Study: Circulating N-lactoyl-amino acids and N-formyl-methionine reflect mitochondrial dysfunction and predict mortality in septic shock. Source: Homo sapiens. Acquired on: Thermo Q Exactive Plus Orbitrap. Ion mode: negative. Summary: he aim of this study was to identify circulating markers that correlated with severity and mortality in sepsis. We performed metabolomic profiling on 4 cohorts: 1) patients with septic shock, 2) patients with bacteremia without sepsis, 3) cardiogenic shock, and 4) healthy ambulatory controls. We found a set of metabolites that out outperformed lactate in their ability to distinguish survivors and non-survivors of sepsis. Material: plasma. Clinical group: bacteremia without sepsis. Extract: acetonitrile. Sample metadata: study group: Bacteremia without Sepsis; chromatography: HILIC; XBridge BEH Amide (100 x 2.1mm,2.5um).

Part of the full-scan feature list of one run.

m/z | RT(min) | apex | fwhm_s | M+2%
474.843 | 14.80 | 4.8e4 | 22 | -
294.888 | 14.80 | 3.8e4 | 103 | -
395.993 | 14.80 | 2.4e4 | 14 | -
270.969 | 14.80 | 2.2e4 | 56 | -
478.869 | 14.80 | 2.0e4 | 34 | -
211.931 | 14.83 | 4.0e4 | 107 | -
257.960 | 14.83 | 2.7e4 | 39 | -
315.849 | 14.83 | 2.6e4 | 16 | -
234.983 | 14.83 | 2.3e4 | 115 | -
174.955 | 14.85 | 5.2e5 | 159 | -
210.932 | 14.85 | 4.4e5 | 115 | -
310.902 | 14.85 | 4.2e5 | 109 | -
238.870 | 14.85 | 1.3e5 | 14 | -
209.934 | 14.85 | 1.2e5 | 35 | -
236.870 | 14.85 | 7.0e4 | 14 | -
312.899 | 14.85 | 6.3e4 | 85 | -
162.893 | 14.85 | 4.4e4 | 13 | -
374.895 | 14.85 | 2.7e4 | 47 | -
258.958 | 14.85 | 2.0e4 | 44 | -
254.961 | 14.87 | 3.1e5 | 55 | -
179.038 | 14.87 | 2.9e5 | 31 | -
240.871 | 14.87 | 1.8e5 | 14 | -
418.902 | 14.87 | 1.4e5 | 44 | -
237.871 | 14.87 | 1.2e5 | 16 | -
293.891 | 14.87 | 5.5e4 | 81 | -
318.848 | 14.87 | 4.6e4 | 16 | -
178.984 | 14.87 | 4.6e4 | 47 | -
255.960 | 14.87 | 3.5e4 | 47 | -
316.847 | 14.87 | 3.4e4 | 14 | -
312.850 | 14.87 | 2.9e4 | 16 | -
317.849 | 14.87 | 2.0e4 | 8 | -
290.894 | 14.87 | 1.9e4 | 66 | -
292.892 | 14.89 | 2.9e5 | 103 | -
417.905 | 14.89 | 3.7e4 | 40 | -
86.000 | 14.89 | 2.5e4 | 48 | -
315.928 | 14.89 | 2.0e4 | 65 | -
248.987 | 14.91 | 9.6e4 | 55 | -
136.936 | 14.91 | 3.8e4 | 74 | -
167.021 | 14.91 | 2.5e4 | 39 | -
434.875 | 14.91 | 2.4e4 | 38 | -
